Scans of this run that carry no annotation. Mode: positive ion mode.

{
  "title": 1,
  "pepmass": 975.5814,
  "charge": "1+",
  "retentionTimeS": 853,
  "mzs": [488.3409, 487.3257, 489.3292, 376.1730, 375.1639, 432.2396, 431.2602, 433.2566, 377.1715, 319.0946, 320.0848, 263.0348, 264.0716, 321.0856],
  "intensities": [100, 56, 56, 47, 44, 44, 34, 21, 19, 9, 8, 5, 3, 2]
}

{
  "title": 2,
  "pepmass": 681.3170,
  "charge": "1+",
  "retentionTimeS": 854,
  "mzs": [195.0302, 663.9014, 596.4730, 231.0661, 620.1960, 655.3059, 582.1761, 531.3033, 489.1433, 338.0151, 372.0567, 188.1051, 593.3967, 668.2275, 562.3463, 631.6560, 605.4163, 260.1146],
  "intensities": [100, 41, 23, 21, 21, 18, 17, 17, 16, 16, 15, 15, 14, 13, 13, 13, 13, 12]
}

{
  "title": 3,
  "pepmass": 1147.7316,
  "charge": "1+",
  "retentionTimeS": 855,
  "mzs": [542.2754, 1060.4260, 979.6230, 1063.2136, 597.0452, 928.4677, 885.4163, 616.5300, 1127.8522, 555.9077, 866.2142, 548.4501, 370.3232, 877.4041, 1131.1055, 353.2925, 948.2866, 566.9296],
  "intensities": [100, 91, 89, 89, 69, 67, 66, 60, 59, 54, 50, 48, 46, 46, 45, 45, 42, 40]
}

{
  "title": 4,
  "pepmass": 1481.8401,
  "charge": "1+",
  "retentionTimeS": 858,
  "mzs": [995.5781, 1425.8783, 1461.4823, 1470.4634, 939.5190, 1036.3719, 877.5594, 1185.2511, 1043.0757, 1105.4973, 1472.1656, 1383.5823, 882.5303, 1110.0428, 1254.5464, 1466.9961, 1436.6848, 311.9989],
  "intensities": [100, 32, 30, 28, 27, 22, 18, 18, 17, 16, 15, 14, 13, 13, 13, 13, 12, 12]
}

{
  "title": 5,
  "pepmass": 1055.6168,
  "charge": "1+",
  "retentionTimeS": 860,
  "mzs": [547.2282, 375.1477, 531.2510, 117.8399, 665.3831, 185.9941, 423.0593, 682.3544, 154.8405, 133.1777, 103.0313, 616.6436, 438.2831, 768.6418, 136.9458, 639.7072, 133.0915, 307.0836],
  "intensities": [100, 24, 19, 18, 15, 14, 14, 14, 14, 14, 14, 13, 13, 13, 13, 13, 12, 11]
}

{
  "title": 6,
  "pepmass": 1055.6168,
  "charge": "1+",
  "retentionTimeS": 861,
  "mzs": [547.3098, 1011.5820, 586.4169, 995.4708, 1013.5044, 889.6069, 1038.8077, 318.9028, 757.8676, 867.6716, 865.9943, 1000.3661, 810.6090, 531.4152, 333.8535, 1034.9525, 1018.0692, 943.3757],
  "intensities": [100, 16, 15, 14, 14, 11, 9, 9, 9, 8, 8, 8, 8, 8, 7, 7, 7, 7]
}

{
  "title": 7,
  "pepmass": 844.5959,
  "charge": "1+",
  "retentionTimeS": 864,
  "mzs": [659.7392, 757.3597, 788.5471, 826.5017, 784.2520, 566.3536, 603.5508, 253.0795, 841.3005, 812.0042, 800.6815, 561.9246, 746.4473, 761.0830, 753.4475, 734.1942, 677.8394, 827.6912],
  "intensities": [100, 9, 8, 5, 4, 4, 3, 3, 3, 3, 3, 3, 3, 3, 3, 2, 2, 2]
}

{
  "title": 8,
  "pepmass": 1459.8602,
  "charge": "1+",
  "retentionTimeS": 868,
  "mzs": [1416.9874, 1448.5913, 972.2906, 1380.1346, 774.3176, 1127.0726, 1178.9454, 952.4019, 1441.5028, 876.9034, 831.1553, 1093.3191, 1323.0870, 1134.0194, 969.5375, 903.9271, 1118.4695, 1039.6396],
  "intensities": [100, 96, 73, 72, 71, 71, 69, 68, 64, 63, 61, 61, 57, 57, 57, 56, 55, 54]
}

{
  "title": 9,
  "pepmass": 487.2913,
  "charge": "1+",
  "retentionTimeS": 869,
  "mzs": [375.1671, 319.1051, 431.2284],
  "intensities": [100, 19, 14]
}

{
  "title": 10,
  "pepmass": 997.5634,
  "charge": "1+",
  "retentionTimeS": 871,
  "mzs": [510.2747, 511.2778, 509.2709, 453.2065, 454.2153, 531.2584, 375.1498, 415.1910, 130.9458, 162.0098, 762.8948],
  "intensities": [100, 60, 58, 5, 5, 4, 4, 3, 3, 3, 2]
}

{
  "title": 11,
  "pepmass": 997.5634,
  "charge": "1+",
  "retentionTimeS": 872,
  "mzs": [510.3084, 511.3171, 509.2963, 940.5168],
  "intensities": [100, 57, 53, 2]
}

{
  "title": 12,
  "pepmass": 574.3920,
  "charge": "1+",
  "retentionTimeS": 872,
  "mzs": [375.1657, 431.2274, 487.2867, 205.9077, 218.0333, 263.0340, 499.8273, 449.2255, 417.3328],
  "intensities": [100, 49, 11, 4, 4, 4, 3, 3, 3]
}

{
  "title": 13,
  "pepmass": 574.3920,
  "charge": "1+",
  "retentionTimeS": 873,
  "mzs": [487.3303, 556.3101, 431.2471, 557.3880, 539.6601, 516.4573, 514.4297, 530.4551, 518.3207, 486.5156, 366.9675, 538.9138, 515.2464, 441.3874, 544.4846, 457.7826, 314.3425, 414.4702],
  "intensities": [100, 30, 14, 13, 9, 7, 6, 5, 5, 4, 4, 4, 3, 3, 2, 2, 2, 2]
}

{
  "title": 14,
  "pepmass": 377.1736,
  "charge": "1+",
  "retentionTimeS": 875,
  "mzs": [321.1112, 377.1735, 320.1089, 265.0491, 264.0469, 263.0435, 319.1059],
  "intensities": [100, 73, 34, 32, 23, 7, 3]
}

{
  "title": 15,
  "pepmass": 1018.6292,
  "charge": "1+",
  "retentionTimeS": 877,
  "mzs": [532.4049, 531.3718, 413.9970, 692.3983, 963.5660, 916.6531, 830.6793, 734.4419, 899.5753, 875.6310, 267.2001, 999.5321, 774.2572, 1000.3788, 533.2861, 968.8881, 937.5432, 986.4810],
  "intensities": [100, 95, 9, 6, 5, 4, 4, 4, 4, 3, 3, 3, 3, 3, 3, 3, 2, 2]
}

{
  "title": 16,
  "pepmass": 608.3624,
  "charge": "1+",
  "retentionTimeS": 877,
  "mzs": [122.0795, 550.2121, 568.2252, 133.0843, 549.1945, 591.2174, 552.1298, 493.1374, 375.1539, 566.2281, 221.0138, 184.0699, 256.0027, 567.0231, 544.1946, 452.0057, 567.2264, 160.0699],
  "intensities": [100, 50, 28, 14, 13, 11, 10, 10, 9, 8, 8, 7, 7, 7, 7, 7, 7, 7]
}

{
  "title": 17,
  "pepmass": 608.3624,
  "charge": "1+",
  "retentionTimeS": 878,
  "mzs": [591.1808, 550.3522, 553.1585, 552.2512, 549.1846, 532.4882, 547.2778, 548.1564, 551.3163, 564.3898, 569.7105, 606.5326, 579.7910, 529.3828, 565.3017, 600.9122, 497.2524, 279.3318],
  "intensities": [100, 89, 78, 73, 69, 48, 45, 44, 43, 39, 39, 28, 27, 26, 25, 20, 18, 18]
}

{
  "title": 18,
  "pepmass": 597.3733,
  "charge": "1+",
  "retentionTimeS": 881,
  "mzs": [541.2808, 579.8414, 340.8446, 315.0950, 551.4365, 453.2441, 567.4327, 542.1913, 190.1434, 149.1848, 479.5733, 163.1533, 527.2761, 328.8116, 439.0313, 208.2414, 430.3673, 296.7707],
  "intensities": [100, 46, 41, 32, 30, 28, 25, 25, 21, 21, 20, 19, 17, 16, 15, 15, 14, 13]
}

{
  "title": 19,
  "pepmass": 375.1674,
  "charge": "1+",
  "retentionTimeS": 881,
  "mzs": [319.1051, 375.1672, 263.0434],
  "intensities": [100, 56, 49]
}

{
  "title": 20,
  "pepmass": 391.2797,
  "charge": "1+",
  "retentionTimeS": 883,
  "mzs": [279.1214, 148.9569, 113.0926, 261.0616, 166.9646, 331.2007, 374.2004, 373.2212, 265.1924, 332.1082, 378.1623, 289.3225, 269.2654, 310.1736],
  "intensities": [100, 93, 29, 29, 21, 6, 5, 5, 4, 4, 3, 3, 2, 2]
}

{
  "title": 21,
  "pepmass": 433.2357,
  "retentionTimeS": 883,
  "mzs": [98.9830, 210.9471, 208.9503, 377.1730, 320.9158, 376.1714, 322.9112, 212.9437, 244.9945, 320.1096, 377.0850, 321.1119],
  "intensities": [100, 30, 21, 13, 4, 4, 3, 3, 3, 3, 3, 3]
}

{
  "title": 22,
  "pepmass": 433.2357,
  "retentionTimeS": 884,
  "mzs": [377.1550, 376.1233, 320.8789, 322.8730],
  "intensities": [100, 32, 15, 10]
}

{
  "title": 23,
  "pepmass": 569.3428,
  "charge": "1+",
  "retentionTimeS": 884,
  "mzs": [511.2782, 510.2755, 475.1646, 531.2312, 513.2205, 457.1558, 419.1071, 455.2102, 375.1555, 294.9604, 284.2409, 252.1145, 100.8938, 381.3651],
  "intensities": [100, 17, 13, 12, 9, 8, 4, 3, 3, 2, 2, 2, 2, 2]
}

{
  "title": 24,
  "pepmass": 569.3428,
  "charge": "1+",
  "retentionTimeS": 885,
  "mzs": [511.3690, 513.2386, 510.2878, 551.3133, 509.5187, 552.3962, 557.9312, 560.6789, 393.1945, 514.0969, 533.3917, 437.3737, 554.2987, 531.3298, 468.3555, 497.2716, 537.4260, 541.2549],
  "intensities": [100, 39, 29, 14, 13, 11, 10, 7, 6, 6, 5, 5, 5, 5, 3, 3, 3, 3]
}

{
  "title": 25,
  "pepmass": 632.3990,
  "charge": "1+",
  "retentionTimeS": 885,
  "mzs": [128.1053, 146.1156, 547.2249, 572.1821, 561.2165, 375.1495, 133.0840, 257.1733, 587.4031, 181.2129, 341.9835, 137.9953, 520.0637, 612.9550, 203.8342, 161.8177, 225.8361, 500.9109],
  "intensities": [100, 72, 15, 14, 13, 10, 9, 6, 6, 6, 6, 6, 5, 5, 5, 5, 5, 5]
}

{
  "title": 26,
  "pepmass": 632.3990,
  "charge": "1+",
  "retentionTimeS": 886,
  "mzs": [614.3475, 615.4060, 146.1372, 572.3287, 547.2345, 576.1812, 532.3180, 341.2181, 571.1209, 588.4963, 622.9447, 549.2050, 574.2787, 560.3082, 197.1820, 558.3895, 441.2603, 289.2521],
  "intensities": [100, 63, 38, 31, 28, 26, 20, 15, 13, 10, 9, 9, 9, 9, 9, 8, 8, 8]
}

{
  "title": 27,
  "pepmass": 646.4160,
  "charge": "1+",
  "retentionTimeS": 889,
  "mzs": [628.4477, 586.3700, 160.1568, 487.4108, 142.1396, 601.4208, 602.1439, 587.1205, 584.6259, 268.2883, 618.9653, 417.0389, 629.5438, 460.2906, 556.5387, 282.9228, 347.2963, 353.2663],
  "intensities": [100, 59, 57, 23, 16, 13, 12, 12, 10, 9, 8, 7, 7, 6, 6, 5, 5, 5]
}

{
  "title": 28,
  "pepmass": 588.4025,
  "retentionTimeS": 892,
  "mzs": [102.0901, 100.1108, 101.1142, 102.1263, 102.0658, 543.2474, 102.1170, 375.1688, 565.2075],
  "intensities": [100, 97, 31, 7, 3, 3, 3, 2, 2]
}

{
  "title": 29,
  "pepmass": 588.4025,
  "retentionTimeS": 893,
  "mzs": [571.3663, 570.4527, 547.3047, 487.2463, 553.4829, 530.3210, 543.3829, 531.3459, 525.2889, 579.4015, 533.1611, 516.2390, 468.3964, 528.3545, 526.4295, 496.9955, 529.4252, 357.2615],
  "intensities": [100, 84, 61, 47, 39, 39, 30, 24, 19, 18, 18, 17, 14, 12, 12, 12, 11, 11]
}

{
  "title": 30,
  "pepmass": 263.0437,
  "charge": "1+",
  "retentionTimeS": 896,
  "mzs": [245.2562, 179.1951, 161.0858, 163.1616, 204.9067, 185.1028, 81.0771, 177.1121, 155.1098, 141.1393, 197.0779, 207.2220, 220.1735, 159.1490],
  "intensities": [100, 8, 6, 4, 4, 4, 3, 3, 3, 3, 3, 2, 2, 2]
}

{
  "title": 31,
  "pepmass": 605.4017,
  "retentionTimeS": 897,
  "mzs": [547.3607, 546.3714, 265.2647, 545.4328, 588.3082, 509.3178, 267.2277, 549.3256, 562.2819, 363.3461, 587.4389, 247.2714, 137.0394, 135.1665, 488.6606, 321.3061, 529.3049, 179.1993],
  "intensities": [100, 27, 25, 11, 10, 9, 8, 7, 7, 6, 6, 4, 4, 3, 3, 3, 3, 3]
}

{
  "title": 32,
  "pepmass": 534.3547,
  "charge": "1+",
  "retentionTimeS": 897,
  "mzs": [377.1725, 376.1701, 433.2344, 375.1682, 320.1079, 321.1108, 432.2301, 319.1041, 195.0000, 489.2984, 264.0450],
  "intensities": [100, 80, 27, 17, 16, 13, 10, 8, 4, 4, 2]
}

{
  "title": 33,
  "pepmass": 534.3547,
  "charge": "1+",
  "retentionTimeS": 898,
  "mzs": [489.2785, 433.3004, 488.2115, 432.2866, 489.9350, 516.3555],
  "intensities": [100, 20, 16, 10, 5, 3]
}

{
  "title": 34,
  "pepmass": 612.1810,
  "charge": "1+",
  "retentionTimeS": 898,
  "mzs": [357.0631, 279.1103, 355.0652, 539.0911, 221.0811, 356.0659, 223.0480, 595.1525, 285.0058, 149.0431, 375.1535, 335.1736, 287.0039, 402.9778, 301.0540, 223.0768, 271.2021, 239.0911],
  "intensities": [100, 91, 75, 48, 46, 44, 35, 32, 29, 24, 22, 22, 21, 21, 20, 19, 17, 16]
}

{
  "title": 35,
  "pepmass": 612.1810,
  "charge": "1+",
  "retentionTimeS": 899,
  "mzs": [595.1497, 357.0778, 355.0975, 556.1981, 595.9924, 356.0075, 554.4081],
  "intensities": [100, 13, 7, 7, 4, 4, 2]
}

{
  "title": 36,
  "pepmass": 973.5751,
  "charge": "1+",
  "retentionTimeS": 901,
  "mzs": [487.2906, 375.1451, 431.1843, 319.1189, 263.0623],
  "intensities": [100, 52, 38, 9, 5]
}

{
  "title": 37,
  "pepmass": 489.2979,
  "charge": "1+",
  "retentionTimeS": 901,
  "mzs": [377.1730, 376.1707, 433.2352, 320.1079, 321.1112, 375.1685, 432.2312, 319.1032],
  "intensities": [100, 66, 21, 14, 13, 8, 6, 4]
}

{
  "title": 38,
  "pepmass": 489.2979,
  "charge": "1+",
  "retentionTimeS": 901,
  "mzs": [433.2416, 432.2802, 377.1838, 376.1744, 431.2202],
  "intensities": [100, 32, 10, 6, 3]
}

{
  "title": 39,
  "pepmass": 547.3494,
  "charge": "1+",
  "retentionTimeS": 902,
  "mzs": [487.3465, 530.3854, 529.3214, 515.3217, 486.4402, 488.2102, 538.5046, 503.1130, 337.4147, 208.0181, 531.2690, 511.6245, 419.2159, 462.1358, 417.2605, 435.3232, 263.2716, 512.5962],
  "intensities": [100, 30, 14, 13, 11, 10, 9, 8, 6, 6, 6, 5, 5, 5, 4, 4, 4, 3]
}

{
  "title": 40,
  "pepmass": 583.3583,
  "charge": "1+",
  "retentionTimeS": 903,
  "mzs": [525.3400, 565.1710, 566.4094, 532.1786, 523.3135, 574.0063, 473.2289, 527.2249, 547.1824, 565.7897, 296.8434, 549.1991, 409.3616, 507.4761, 574.8179, 518.8957, 342.3437, 264.1684],
  "intensities": [100, 76, 47, 18, 15, 12, 11, 11, 11, 10, 10, 9, 9, 9, 7, 7, 7, 7]
}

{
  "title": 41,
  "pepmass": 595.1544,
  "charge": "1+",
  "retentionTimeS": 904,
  "mzs": [539.1129, 565.2161, 335.1500, 483.1769, 509.2262, 449.4103, 578.2816, 566.3355, 407.0710, 577.3913, 279.1417, 215.0451, 388.9689, 271.1791, 535.1354, 463.3799, 521.3588, 453.0087],
  "intensities": [100, 35, 29, 16, 15, 11, 10, 9, 7, 7, 7, 6, 6, 5, 5, 4, 4, 3]
}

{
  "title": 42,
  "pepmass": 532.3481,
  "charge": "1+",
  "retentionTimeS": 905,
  "mzs": [375.1668, 431.2282, 487.2898, 532.3464, 319.1054],
  "intensities": [100, 82, 31, 6, 4]
}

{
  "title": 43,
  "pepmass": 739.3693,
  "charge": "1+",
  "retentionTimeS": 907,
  "mzs": [545.3945, 252.9608, 679.2554, 681.3512, 721.8984, 712.2711, 575.2539, 531.4252, 599.8729, 641.4867, 676.6477, 720.7554, 703.6284],
  "intensities": [100, 25, 8, 7, 6, 4, 3, 3, 3, 3, 3, 2, 2]
}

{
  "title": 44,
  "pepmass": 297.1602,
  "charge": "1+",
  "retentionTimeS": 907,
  "mzs": [91.0532, 205.0984, 193.0986, 219.1139, 181.0988, 129.0684, 167.0835, 297.1605, 141.0681, 105.0687, 117.0685],
  "intensities": [100, 61, 48, 47, 30, 16, 13, 12, 4, 4, 4]
}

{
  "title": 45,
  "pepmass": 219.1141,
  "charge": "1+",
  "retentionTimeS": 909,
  "mzs": [91.0573, 141.0326, 163.1701, 145.0831, 149.0923, 201.0950, 178.0414, 202.0565, 177.1172, 158.9878, 101.1178, 133.1693, 196.9887, 146.1488, 212.9116, 95.0956, 100.1364, 89.0551],
  "intensities": [100, 92, 46, 22, 21, 21, 19, 18, 14, 9, 7, 7, 5, 4, 4, 2, 2, 2]
}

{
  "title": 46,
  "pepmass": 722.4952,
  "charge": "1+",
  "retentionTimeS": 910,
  "mzs": [133.0842, 291.2278, 247.2023, 177.1096, 165.0887, 121.0632, 147.0786, 184.0708, 131.0684, 273.2174, 209.1138, 149.0940, 191.1037, 175.0940, 163.1095, 335.2529, 289.2484, 193.1199],
  "intensities": [100, 67, 52, 21, 17, 16, 14, 9, 8, 8, 8, 7, 6, 6, 5, 4, 4, 3]
}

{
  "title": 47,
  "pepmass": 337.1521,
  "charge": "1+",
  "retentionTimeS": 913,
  "mzs": [319.2298, 301.1994, 277.1845, 231.2023, 279.1627, 263.1964, 320.1908, 137.1152, 309.1638, 175.1533, 197.0316, 281.1538, 222.8376, 305.1528, 241.3020, 276.3382, 249.1741, 256.9247],
  "intensities": [100, 13, 10, 8, 8, 7, 7, 6, 6, 5, 5, 5, 5, 5, 5, 5, 4, 4]
}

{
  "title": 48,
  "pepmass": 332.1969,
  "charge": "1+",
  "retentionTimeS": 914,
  "mzs": [290.2437, 248.1971, 119.0843, 136.1106, 240.2659, 91.0530, 108.0438, 106.8805, 293.0517, 253.9821],
  "intensities": [100, 23, 20, 12, 9, 8, 5, 4, 4, 4]
}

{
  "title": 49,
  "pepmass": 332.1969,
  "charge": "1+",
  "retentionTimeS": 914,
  "mzs": [314.1934, 290.1782, 219.0893, 297.1908, 315.3853, 316.7862, 119.0741, 214.1883, 211.1153, 272.0698, 304.9050, 291.3192, 274.8253, 178.9379, 254.0198, 213.0795, 288.3408, 279.8531],
  "intensities": [100, 96, 47, 22, 17, 11, 11, 9, 7, 6, 5, 5, 5, 4, 4, 3, 3, 3]
}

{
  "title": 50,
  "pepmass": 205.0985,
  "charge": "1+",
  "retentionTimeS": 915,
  "mzs": [163.1447, 203.1443, 202.0601, 187.1997, 200.1054, 164.1192, 145.0457, 123.1644, 147.0052, 188.0646, 184.8375, 201.1672, 148.1055, 121.0732, 142.9160, 185.8188],
  "intensities": [100, 96, 93, 88, 78, 72, 45, 31, 31, 30, 30, 22, 20, 17, 15, 8]
}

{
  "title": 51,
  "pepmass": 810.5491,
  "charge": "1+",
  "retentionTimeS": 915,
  "mzs": [133.0842, 291.2278, 207.9952, 247.2022, 177.1096, 603.5251, 147.0785, 121.0632, 165.0887, 131.0682, 120.9644, 149.0942, 625.5065, 273.2170, 209.1137, 163.1096, 175.0940, 191.1041],
  "intensities": [100, 70, 68, 63, 19, 18, 18, 17, 14, 11, 11, 9, 9, 8, 6, 6, 6, 5]
}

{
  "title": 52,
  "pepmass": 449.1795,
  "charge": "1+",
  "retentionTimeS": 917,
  "mzs": [117.0086, 147.0187, 165.0289, 243.0148, 149.0342, 97.0037, 159.0185, 179.0444, 213.0042, 211.0489, 215.0802, 147.1151, 361.0919, 135.0191, 197.0548, 210.9888, 323.1736],
  "intensities": [100, 34, 20, 17, 10, 9, 9, 6, 6, 5, 4, 4, 3, 2, 2, 2, 2]
}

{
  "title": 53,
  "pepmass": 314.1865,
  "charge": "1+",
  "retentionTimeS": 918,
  "mzs": [105.0322, 91.0531, 255.8859, 106.0356, 210.0969, 194.1014, 274.9646, 209.0940, 296.1479, 167.0838, 218.0981, 193.0977, 92.0561, 219.1128, 128.9522, 236.1056, 273.8994, 117.0681],
  "intensities": [100, 62, 48, 46, 23, 22, 20, 19, 11, 11, 11, 10, 10, 9, 9, 9, 8, 8]
}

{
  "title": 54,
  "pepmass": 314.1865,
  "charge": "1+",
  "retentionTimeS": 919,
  "mzs": [297.1455, 219.1417, 296.2233, 282.1624, 105.1078, 208.0792, 235.0153, 268.0005, 156.1384, 242.0783, 297.7854, 254.1662, 210.0783, 188.0855, 216.1719, 193.2035, 279.0171, 255.2982],
  "intensities": [100, 38, 28, 9, 7, 6, 6, 5, 5, 5, 4, 4, 4, 4, 3, 3, 3, 3]
}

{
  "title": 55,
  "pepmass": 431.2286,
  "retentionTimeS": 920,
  "mzs": [98.9830, 208.9502, 210.9469, 375.1672, 320.9147, 319.1049, 318.9175, 413.0692],
  "intensities": [100, 43, 23, 19, 9, 6, 4, 2]
}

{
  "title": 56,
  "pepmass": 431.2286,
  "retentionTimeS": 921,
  "mzs": [375.1397, 320.8577, 318.9005, 208.9626, 210.9135, 413.3068, 320.0167],
  "intensities": [100, 88, 45, 9, 5, 4, 2]
}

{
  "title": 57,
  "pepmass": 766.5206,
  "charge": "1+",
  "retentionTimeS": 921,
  "mzs": [133.0842, 291.2278, 247.2022, 177.1097, 165.0886, 121.0631, 147.0784, 131.0685, 149.0941, 273.2176, 209.1143, 191.1037, 163.1093, 175.0944, 289.2489, 193.1190, 117.0896, 135.0786],
  "intensities": [100, 72, 61, 20, 17, 17, 15, 10, 8, 7, 7, 6, 4, 4, 4, 4, 3, 3]
}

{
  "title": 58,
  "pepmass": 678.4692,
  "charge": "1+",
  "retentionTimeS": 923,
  "mzs": [133.0842, 291.2279, 247.2023, 165.0887, 121.0632, 177.1096, 147.0785, 209.1142, 149.0940, 131.0684, 273.2174, 163.1094, 191.1044, 289.2495, 193.1198, 175.0937, 184.0709, 167.1040],
  "intensities": [100, 74, 55, 23, 21, 21, 13, 9, 8, 7, 6, 5, 5, 4, 4, 4, 3, 3]
}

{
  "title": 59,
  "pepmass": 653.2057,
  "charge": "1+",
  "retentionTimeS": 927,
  "mzs": [597.2778, 635.4735, 636.4237, 568.1169, 634.7731, 339.2606, 593.1463, 608.9085, 367.2346, 631.2048, 525.1671, 555.5259, 589.9731, 595.1677, 314.6829, 541.2090, 560.3705, 548.1395],
  "intensities": [100, 46, 34, 28, 26, 16, 14, 12, 12, 11, 11, 11, 9, 9, 8, 7, 7, 7]
}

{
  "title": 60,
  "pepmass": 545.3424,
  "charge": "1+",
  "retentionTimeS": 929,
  "mzs": [527.2253, 528.4866, 256.2357, 501.3067, 396.2740, 485.1047, 509.3726, 391.0204, 439.1040, 215.2186, 332.7426, 339.1076, 363.2083, 457.2764, 487.4108, 459.1803, 468.3550, 454.6507],
  "intensities": [100, 66, 25, 18, 15, 13, 12, 12, 12, 11, 10, 9, 9, 9, 9, 7, 7, 7]
}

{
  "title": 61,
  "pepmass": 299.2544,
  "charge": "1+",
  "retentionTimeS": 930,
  "mzs": [91.0531, 92.0564, 207.1049, 194.1015, 206.1016, 221.1202, 220.1170, 195.1050, 182.1017, 93.0597, 282.1403, 183.1050, 193.0986, 130.0715, 168.0868, 253.1904, 105.0320, 129.0684],
  "intensities": [100, 83, 43, 38, 38, 33, 26, 26, 23, 16, 15, 14, 13, 11, 9, 7, 7, 6]
}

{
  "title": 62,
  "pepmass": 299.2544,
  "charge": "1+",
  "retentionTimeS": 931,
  "mzs": [221.0319, 220.0337, 281.1552, 199.0428, 219.0946, 207.2198, 181.0500, 253.2206, 182.1203, 282.1776, 143.0600, 183.0468, 206.0794, 243.1273, 257.8607, 239.1220, 271.3345, 142.0703],
  "intensities": [100, 76, 32, 17, 12, 11, 10, 9, 9, 8, 6, 6, 5, 4, 4, 4, 4, 4]
}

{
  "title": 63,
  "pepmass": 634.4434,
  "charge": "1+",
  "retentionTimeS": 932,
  "mzs": [133.0842, 291.2280, 247.2023, 165.0887, 177.1095, 121.0632, 147.0784, 209.1141, 273.2176, 131.0684, 335.2549, 191.1036, 149.0941, 193.1187, 163.1091, 135.0784, 167.1047, 175.0941],
  "intensities": [100, 72, 42, 23, 22, 21, 14, 10, 6, 5, 5, 4, 4, 4, 3, 2, 2, 2]
}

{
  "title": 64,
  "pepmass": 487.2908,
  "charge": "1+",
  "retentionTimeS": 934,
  "mzs": [375.1672, 319.1052, 431.2285],
  "intensities": [100, 20, 15]
}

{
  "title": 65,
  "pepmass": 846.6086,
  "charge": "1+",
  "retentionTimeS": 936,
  "mzs": [661.6285, 759.6649, 564.2648, 829.5659, 562.2988, 811.5790, 659.7834, 679.9203, 532.4180, 828.4309, 814.9644, 761.7711, 639.8175, 665.9343, 803.3353, 723.8531, 802.3682, 687.8704],
  "intensities": [100, 11, 11, 8, 5, 5, 5, 4, 4, 3, 3, 2, 2, 2, 2, 2, 2, 2]
}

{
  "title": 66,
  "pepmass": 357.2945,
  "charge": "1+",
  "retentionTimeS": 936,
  "mzs": [115.0374, 316.8540, 287.0033, 105.0321, 227.9223, 326.8499, 267.9635, 91.0530, 219.1139, 285.0076, 217.0996, 117.0681, 201.0446, 237.9173, 133.0644, 288.0035, 302.3323, 268.9933],
  "intensities": [100, 68, 38, 27, 15, 14, 13, 13, 13, 10, 9, 7, 6, 6, 5, 5, 5, 5]
}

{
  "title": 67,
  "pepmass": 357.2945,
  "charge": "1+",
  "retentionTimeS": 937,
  "mzs": [245.1566, 339.2357, 114.9820, 132.9039, 268.7605, 227.1690, 341.0343, 113.0261, 321.2613, 283.2740, 312.1988, 348.8013, 225.0175, 233.1858, 301.0486, 228.1821, 296.7693, 205.1033],
  "intensities": [100, 70, 41, 28, 19, 18, 18, 17, 16, 14, 9, 9, 6, 5, 5, 5, 5, 5]
}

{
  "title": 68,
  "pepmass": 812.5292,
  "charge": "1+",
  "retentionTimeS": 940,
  "mzs": [605.6226, 725.4985, 207.9704, 714.5721, 627.6683, 795.6599, 794.3499, 528.4095, 796.4264, 606.4156, 645.6420, 715.4288, 668.8926, 530.5196, 454.4239, 335.2026, 782.3207, 563.4314],
  "intensities": [100, 100, 91, 65, 62, 52, 9, 5, 5, 5, 5, 4, 4, 4, 3, 3, 3, 3]
}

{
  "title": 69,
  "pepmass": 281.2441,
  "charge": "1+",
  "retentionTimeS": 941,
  "mzs": [263.1916, 245.1779, 264.1068, 141.0956, 133.0185, 240.0598, 221.2494, 165.1297, 155.1844, 225.1429, 147.1507, 207.2550, 219.1050, 253.1568, 179.1121, 246.1007, 171.1746, 185.1098],
  "intensities": [100, 35, 16, 8, 8, 6, 6, 6, 6, 5, 5, 5, 5, 5, 5, 4, 4, 4]
}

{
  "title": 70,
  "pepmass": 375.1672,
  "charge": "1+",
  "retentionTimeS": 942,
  "mzs": [319.1049, 375.1668, 263.0432],
  "intensities": [100, 55, 46]
}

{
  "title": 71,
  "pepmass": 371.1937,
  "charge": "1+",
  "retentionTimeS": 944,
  "mzs": [215.0096, 158.9552, 355.0179, 259.1656, 211.0463, 164.9385, 315.1024, 353.0461, 329.1482, 129.0644, 83.0995, 271.0067, 101.0218, 147.0407],
  "intensities": [100, 33, 18, 9, 8, 8, 7, 5, 4, 3, 3, 3, 2, 2]
}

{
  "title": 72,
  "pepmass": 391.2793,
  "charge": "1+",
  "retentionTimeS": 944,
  "mzs": [149.0213, 161.0340, 335.0398, 179.0443, 167.0315, 241.0597, 133.0846, 175.0129],
  "intensities": [100, 75, 31, 23, 7, 3, 2, 2]
}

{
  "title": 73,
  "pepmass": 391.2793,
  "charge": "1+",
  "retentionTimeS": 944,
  "mzs": [279.1106, 335.0930, 149.0564, 261.0893, 161.0061, 113.0850, 166.9658, 373.2895, 336.0481, 195.2050, 269.1694, 331.2425, 251.2309, 356.3147, 381.7785, 374.3593, 241.1423, 308.1771],
  "intensities": [100, 100, 78, 29, 21, 20, 17, 14, 10, 8, 6, 5, 4, 2, 2, 2, 2, 2]
}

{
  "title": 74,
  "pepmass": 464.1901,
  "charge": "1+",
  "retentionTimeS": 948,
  "mzs": [447.1716, 257.0493, 446.3850, 408.1094, 428.2560, 258.0712, 379.2374, 445.3213, 371.1236, 407.2918, 433.1717, 402.0519, 447.9935, 458.2465, 455.3529, 349.2712, 323.2840, 419.9066],
  "intensities": [100, 29, 23, 16, 12, 11, 9, 7, 7, 6, 6, 5, 5, 5, 5, 4, 4, 4]
}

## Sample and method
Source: Homo sapiens
Acquired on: LTQ Orbitrap Velos
Preparation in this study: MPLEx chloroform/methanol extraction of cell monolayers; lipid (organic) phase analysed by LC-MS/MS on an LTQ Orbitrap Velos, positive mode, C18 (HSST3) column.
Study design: Human Calu-3 lung cells were infected with pandemic H1N1 influenza virus (Cal04) or mock-infected, and lipids were profiled over a time course. Five biological replicates per condition and time point were collected.
Sample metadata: treatment: mock infection; extract: MPLEx chloroform/methanol, organic phase (lipids); material: cultured lung cells, lipid extract; strain: Calu-3; method: lipidomics LC-MS/MS, positive mode, C18 column, LTQ Orbitrap Velos; time: 24 h
Study: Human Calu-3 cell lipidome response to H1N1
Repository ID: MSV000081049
